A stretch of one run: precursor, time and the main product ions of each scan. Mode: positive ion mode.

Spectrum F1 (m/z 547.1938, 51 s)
337.1044 (100), 338.1104 (20), 233.0775 (20)

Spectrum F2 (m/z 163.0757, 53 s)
163.0731 (100), 105.0341 (30), 127.0713 (11), 92.0525 (8), 158.9793 (8)

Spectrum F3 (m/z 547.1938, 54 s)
337.1029 (100), 338.1081 (23), 233.0783 (13), 337.0464 (13)

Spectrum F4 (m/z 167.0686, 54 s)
167.0701 (100), 111.0776 (16), 93.0616 (13), 105.0384 (13), 143.9844 (12), 162.0142 (11)

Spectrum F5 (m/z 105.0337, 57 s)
105.0335 (100), 104.9932 (16)

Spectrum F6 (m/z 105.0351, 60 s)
105.0348 (100), 104.0930 (15)

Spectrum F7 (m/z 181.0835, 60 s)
181.0833 (100), 105.0354 (20), 159.9677 (16), 163.0761 (12), 95.0881 (9), 175.0331 (9), 137.9807 (7)

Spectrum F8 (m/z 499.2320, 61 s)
365.1237 (100), 261.1129 (63), 366.1405 (28), 179.0955 (28), 337.1150 (24), 233.0791 (18), 169.0537 (17), 251.0459 (16), 365.0587 (12), 185.9419 (11), 289.1155 (11), 451.1594 (11), 182.9653 (11), 291.1244 (11), 362.1879 (10), 285.0650 (10), 367.0564 (10), 338.1132 (9), 480.3344 (9), 481.3405 (9), 339.2231 (8), 261.0759 (5)

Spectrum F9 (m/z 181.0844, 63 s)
181.0823 (100), 97.9606 (20), 105.0354 (13)

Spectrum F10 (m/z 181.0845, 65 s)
181.0811 (100), 165.1027 (22), 163.9432 (17), 105.0341 (17), 107.0850 (15), 158.9730 (11)

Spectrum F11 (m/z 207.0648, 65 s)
207.0667 (100), 207.0402 (20), 206.1226 (18), 207.0967 (15)

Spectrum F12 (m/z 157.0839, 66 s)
157.0831 (100), 139.0849 (10), 139.1120 (10), 139.0612 (9), 144.9429 (8), 99.0424 (7), 121.0714 (5)

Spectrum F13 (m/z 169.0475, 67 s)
169.0509 (100), 129.0112 (23)

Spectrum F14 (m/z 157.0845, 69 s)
157.0838 (100), 141.0862 (23), 97.0397 (9), 113.0978 (7), 140.0655 (6)

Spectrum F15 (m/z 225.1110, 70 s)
225.1136 (100), 205.1770 (29), 108.0485 (27), 147.9737 (27), 218.9569 (25), 205.0408 (22), 163.0681 (21), 206.0922 (20), 167.0759 (17), 209.1606 (17), 207.1289 (16), 180.0541 (15), 207.1075 (11), 143.0601 (9), 206.0615 (9)

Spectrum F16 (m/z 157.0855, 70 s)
157.0824 (100), 93.0695 (18), 97.0681 (16), 139.0671 (15)

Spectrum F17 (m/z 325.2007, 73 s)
325.2012 (100), 323.1982 (21), 211.1024 (17), 185.1450 (16), 301.8858 (13), 279.1717 (13), 153.0496 (11), 301.0070 (11), 303.0044 (10), 285.0010 (8), 167.0733 (8), 283.2604 (7), 266.2563 (7), 137.8485 (5)

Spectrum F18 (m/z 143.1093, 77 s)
125.0977 (100), 125.0713 (70), 126.1070 (64), 137.0223 (60)

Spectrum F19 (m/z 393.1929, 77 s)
233.0747 (100), 234.0773 (37), 149.0263 (23), 183.1016 (20), 252.9934 (14), 195.0567 (13), 261.0821 (13), 295.0754 (13), 287.2287 (11), 371.0439 (11), 149.0600 (11), 235.0806 (10), 244.1334 (10), 313.0461 (10), 259.0958 (10), 369.2090 (10), 223.0149 (9), 267.7301 (9), 251.0574 (8), 219.0480 (8), 367.1566 (7), 235.0576 (7)

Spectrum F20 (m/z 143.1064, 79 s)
143.1090 (100), 125.0925 (77), 107.0771 (23), 97.0989 (11), 105.0626 (10), 97.0610 (10), 125.0539 (10), 107.0947 (9)

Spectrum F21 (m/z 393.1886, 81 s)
233.0784 (100), 234.0813 (15), 183.1028 (10), 233.0360 (8), 378.1604 (5), 235.0857 (4)

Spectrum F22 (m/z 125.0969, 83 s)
125.1003 (100), 84.9615 (21), 107.0902 (19)

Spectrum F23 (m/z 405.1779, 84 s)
245.0720 (100), 359.1768 (63), 263.0791 (63), 217.0791 (51), 233.0758 (37), 246.0753 (33), 199.0713 (25), 357.1487 (23), 181.0513 (22), 200.0522 (19), 360.2076 (18), 367.0854 (18), 233.0111 (17), 263.0342 (16), 403.1222 (16), 303.1240 (16), 82.9440 (15), 101.0918 (15), 143.0854 (15), 183.1022 (15), 403.1623 (15), 285.0619 (13)

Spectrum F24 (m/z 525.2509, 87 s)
365.1364 (100), 337.1053 (31), 366.1328 (16), 338.1147 (7), 225.1139 (5), 365.0084 (5), 367.2137 (5), 363.0319 (5), 366.0545 (5), 367.1341 (5), 325.1348 (4), 364.1752 (4)

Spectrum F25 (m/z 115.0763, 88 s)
115.0764 (100), 97.0478 (8)

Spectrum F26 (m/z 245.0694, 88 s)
245.0692 (100), 113.0524 (23), 217.0728 (22), 128.0721 (18), 217.0068 (18), 105.0382 (18), 237.0758 (18), 240.0799 (16), 161.0162 (15), 219.0602 (15), 221.0699 (14), 183.0825 (13), 203.0596 (12), 211.1464 (5), 143.1062 (4)

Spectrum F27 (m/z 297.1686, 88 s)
183.0964 (100), 105.0285 (29), 250.0419 (22), 183.0532 (21), 244.1387 (21), 254.0480 (20), 257.2298 (16), 240.2479 (15), 184.0972 (15), 271.0935 (15), 185.1067 (14), 201.1913 (13), 181.8985 (12), 233.0554 (12), 165.0858 (10), 239.2130 (10), 265.0827 (10), 203.0795 (10), 181.0874 (9), 257.2515 (9), 282.9854 (8)

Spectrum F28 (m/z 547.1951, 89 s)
337.1042 (100), 338.1091 (17), 233.0779 (16), 338.0416 (4), 386.8500 (4)

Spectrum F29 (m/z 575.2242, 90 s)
337.1083 (100), 365.1303 (75), 261.1042 (27), 366.1294 (27), 338.1052 (20), 233.0896 (11), 233.0688 (10), 367.1534 (8), 417.0486 (7), 365.0548 (7), 413.1952 (7), 318.1613 (6), 515.0129 (6), 355.1649 (6), 227.0278 (6), 285.7755 (6), 366.0995 (6), 338.0741 (5), 573.1625 (5), 367.4301 (5), 261.0502 (4)

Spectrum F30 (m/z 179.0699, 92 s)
179.0678 (100), 105.0314 (32)

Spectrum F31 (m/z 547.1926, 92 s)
337.1017 (100), 338.1094 (24), 233.0752 (11), 234.0855 (6), 339.1148 (5), 338.0598 (5)

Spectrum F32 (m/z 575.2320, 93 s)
365.1399 (100), 337.1068 (100), 338.1120 (23), 261.1062 (22), 366.1020 (17), 367.1191 (13), 233.0777 (11), 339.1080 (9), 366.1368 (8), 262.1060 (7), 261.0562 (6), 304.0754 (6), 195.0528 (6), 414.1291 (5), 558.5189 (5), 263.1145 (4)

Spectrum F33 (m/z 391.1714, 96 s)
233.0804 (100), 234.0461 (13), 389.0817 (12), 223.0974 (9), 199.0622 (7), 267.0760 (7), 236.9777 (6), 282.1192 (6), 234.0784 (6), 232.9675 (6), 232.9973 (6), 285.0659 (5), 181.0954 (5), 347.0632 (5), 233.9732 (4)

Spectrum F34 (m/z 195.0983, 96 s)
170.9794 (100), 163.0312 (58), 161.0280 (55)

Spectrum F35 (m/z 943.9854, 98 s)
943.9767 (100), 670.8918 (10), 337.1116 (10), 438.9226 (9), 728.9462 (8), 578.8969 (8), 473.0107 (6), 466.8248 (6), 181.0950 (6), 255.1370 (5), 823.9529 (4), 901.9848 (4), 410.0619 (4), 752.8651 (4), 678.0022 (4)

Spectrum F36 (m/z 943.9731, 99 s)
943.9739 (100), 435.1523 (29), 746.0659 (20), 246.8989 (18), 337.1051 (18), 702.7516 (18), 678.9754 (16), 181.0643 (14), 112.8649 (14), 594.0483 (14), 447.0574 (13), 542.9566 (13), 584.0519 (12), 824.4550 (12), 580.9055 (10), 677.9838 (8), 463.1459 (5), 685.2341 (5)

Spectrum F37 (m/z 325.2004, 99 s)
325.2031 (100), 214.9810 (30), 97.0736 (22), 183.1063 (20), 265.2714 (20), 279.0460 (20), 164.9191 (19), 301.1518 (18), 302.0860 (15), 323.1209 (15), 265.0113 (15), 274.9052 (13), 181.1090 (8), 181.0898 (7), 243.0424 (7)

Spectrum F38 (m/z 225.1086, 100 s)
225.1059 (100), 105.0392 (14), 191.0678 (13), 153.0780 (13), 91.0579 (10), 181.0480 (10), 217.0822 (8)

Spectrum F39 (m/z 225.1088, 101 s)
207.1297 (100), 177.9646 (97), 157.0195 (85), 209.1129 (77), 121.0318 (72), 149.0686 (67), 119.0851 (62)

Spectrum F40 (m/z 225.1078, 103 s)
132.0571 (100), 137.1014 (100), 197.1225 (93), 147.0792 (90), 183.1009 (85), 173.0191 (77), 195.9644 (47), 207.1236 (30)

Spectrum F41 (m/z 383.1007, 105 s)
383.1007 (100), 225.1108 (21), 340.1822 (18), 211.0633 (17), 323.0896 (15), 229.0302 (14), 367.1695 (14), 240.0615 (14), 321.1307 (12), 205.0640 (11), 354.1941 (10), 189.0544 (10), 296.9852 (10), 185.0418 (9), 333.1906 (9), 273.0728 (9), 279.1503 (9), 331.2044 (7), 340.0452 (7), 381.1369 (6)

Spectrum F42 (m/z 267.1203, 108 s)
265.1353 (100), 201.0579 (76), 197.0447 (72), 182.0839 (70), 170.0592 (63), 191.0301 (62), 191.0548 (62), 183.0949 (61), 163.1213 (45), 83.0701 (29), 143.0301 (21)

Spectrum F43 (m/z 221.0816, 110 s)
221.0806 (100), 185.1075 (36), 203.1254 (35)

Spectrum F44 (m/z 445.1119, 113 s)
445.1178 (100), 233.0782 (75), 235.0671 (11), 234.0797 (11), 174.0775 (7), 389.1786 (7), 261.0926 (6), 274.1055 (6), 124.0503 (6), 163.0414 (5), 296.0928 (5), 315.0940 (5), 327.0458 (4), 225.1022 (4), 312.1014 (4), 179.0294 (4), 291.0853 (4), 245.9307 (4), 348.0593 (4), 440.9191 (4), 340.2266 (4), 269.1338 (4)

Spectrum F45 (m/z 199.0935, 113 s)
199.0931 (100), 99.0483 (12), 142.0589 (7), 183.1006 (5), 101.0473 (5), 181.0821 (4), 183.0814 (4), 119.0884 (4), 182.9330 (3), 178.9989 (2), 99.8850 (2)

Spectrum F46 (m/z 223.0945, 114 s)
223.0938 (100), 95.0697 (1), 163.0930 (1), 162.0971 (1), 213.0501 (1), 181.0831 (1), 207.0954 (1), 99.0451 (1), 133.0383 (1), 219.0599 (1)

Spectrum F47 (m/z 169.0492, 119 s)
169.0524 (100), 141.0524 (31), 111.0423 (9), 109.0237 (8), 111.0118 (6), 124.0025 (5), 154.0190 (5)

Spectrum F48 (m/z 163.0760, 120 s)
163.0775 (100), 105.0344 (50), 98.9724 (14), 147.0375 (11)

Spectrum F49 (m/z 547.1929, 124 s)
337.1047 (100), 338.1024 (15), 233.0766 (12)

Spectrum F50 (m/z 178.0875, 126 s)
178.0898 (100), 160.0745 (51), 138.0640 (21), 119.0826 (15), 161.0561 (14)

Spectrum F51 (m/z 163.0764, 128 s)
163.0727 (100), 105.0364 (27), 105.0148 (8), 117.0881 (7)

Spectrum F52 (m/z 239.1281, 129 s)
163.0727 (100), 105.0361 (97), 223.0951 (37), 117.0938 (32), 109.1045 (27), 222.0865 (20), 99.0464 (20), 121.0692 (19), 162.9149 (16), 221.1515 (15), 163.0320 (14), 164.0790 (13), 235.0590 (12), 164.0493 (12), 235.0300 (12), 181.1256 (11), 181.0881 (9), 163.9081 (5)

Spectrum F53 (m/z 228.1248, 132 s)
149.0595 (100), 99.0395 (93), 211.1327 (92), 95.0856 (86), 191.1391 (81), 209.0690 (72), 153.0893 (71), 151.0948 (68), 209.1461 (66), 184.0743 (65), 211.1752 (53), 151.0706 (52), 178.0676 (52), 183.0555 (52), 181.1177 (49), 167.0692 (48), 195.1088 (48), 85.0307 (46), 75.0452 (45), 145.0507 (45), 192.9511 (44), 135.0823 (43)

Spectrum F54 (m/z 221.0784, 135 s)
162.0511 (100), 93.0625 (75), 193.1371 (49), 136.1115 (24)

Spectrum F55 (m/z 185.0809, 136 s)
185.0833 (100), 166.0944 (16), 139.0333 (15), 156.0443 (15), 167.1073 (15), 85.0678 (13), 163.0922 (13), 121.0573 (11), 109.0687 (11), 148.9756 (9), 137.0390 (8)

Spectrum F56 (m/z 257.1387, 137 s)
137.0611 (100), 165.0925 (96), 163.0803 (49), 183.0999 (40), 133.0621 (33), 239.1346 (29), 139.0618 (27), 105.0299 (27), 163.0634 (26), 105.0692 (20), 221.1120 (20), 181.0466 (19), 223.1234 (19), 165.0425 (17), 241.0982 (16), 175.0735 (16), 146.0754 (15), 164.0698 (14), 115.0657 (13), 138.0565 (13), 239.0367 (12), 133.0375 (12)

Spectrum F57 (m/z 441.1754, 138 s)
441.1745 (100), 233.0769 (40), 251.1219 (13), 233.0164 (10), 217.0763 (9), 191.9876 (7), 213.0538 (7), 234.0764 (7), 439.1400 (7), 289.0263 (6), 208.0988 (6), 275.1311 (6), 209.0892 (6), 204.1110 (6), 164.0412 (5), 195.0907 (5), 407.1333 (5), 261.1203 (5), 149.0676 (5), 250.0444 (5), 197.1159 (4), 267.0158 (4)

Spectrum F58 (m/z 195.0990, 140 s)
195.0953 (100), 193.0671 (17), 163.0796 (16), 190.9991 (16), 167.0547 (15), 149.1028 (13)

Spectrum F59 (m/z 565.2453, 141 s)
251.1255 (100), 303.0832 (15), 252.1311 (12), 337.1024 (8), 167.0664 (4)

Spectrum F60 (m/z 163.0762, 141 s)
163.0732 (100), 105.0362 (22), 158.0484 (17), 91.0467 (12), 139.9821 (5)

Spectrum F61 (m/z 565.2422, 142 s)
251.1281 (100), 303.0884 (77), 337.1085 (40), 252.1290 (17), 251.0928 (15), 365.1519 (14), 366.1345 (13), 432.1299 (11), 304.0744 (10), 365.1267 (10), 326.1380 (9), 325.1412 (8), 280.0808 (8), 219.0860 (7), 267.1202 (7), 241.0601 (7), 433.1019 (7), 338.1021 (6), 341.1219 (6), 151.0385 (6), 353.1147 (6), 269.1210 (6)

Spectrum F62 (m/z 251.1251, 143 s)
251.1223 (100), 111.0820 (11), 232.1279 (9), 211.0989 (8), 137.1322 (8), 207.0727 (8), 217.1260 (7), 170.0662 (6), 215.1334 (6), 249.0643 (5), 193.1106 (5), 249.1100 (5), 95.0920 (5), 174.0654 (4), 233.0691 (4), 209.1277 (4), 195.0509 (4), 233.1604 (4), 174.0975 (4), 232.0716 (4), 206.0763 (3), 209.0833 (3)

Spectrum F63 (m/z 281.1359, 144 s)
281.1385 (100), 265.1361 (26), 279.0815 (18), 156.0148 (15), 167.1112 (12), 96.9364 (10), 265.2138 (10), 279.0208 (10), 259.0396 (10), 240.9949 (10), 176.0851 (9), 224.1058 (8), 179.1310 (8), 205.0388 (8), 251.0474 (8), 265.2474 (8), 111.0869 (8), 137.0728 (8), 182.1145 (7), 261.0443 (7), 197.0164 (7), 119.0577 (7)

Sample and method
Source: Homo sapiens
MS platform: maXis
Preparation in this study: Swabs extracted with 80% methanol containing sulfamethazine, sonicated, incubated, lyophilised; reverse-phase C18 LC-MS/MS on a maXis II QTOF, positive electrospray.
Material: skin swab
Treatment: decomposition of donor body outdoors
Method: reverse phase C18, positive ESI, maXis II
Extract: 80% methanol
Clinical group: deceased
Project: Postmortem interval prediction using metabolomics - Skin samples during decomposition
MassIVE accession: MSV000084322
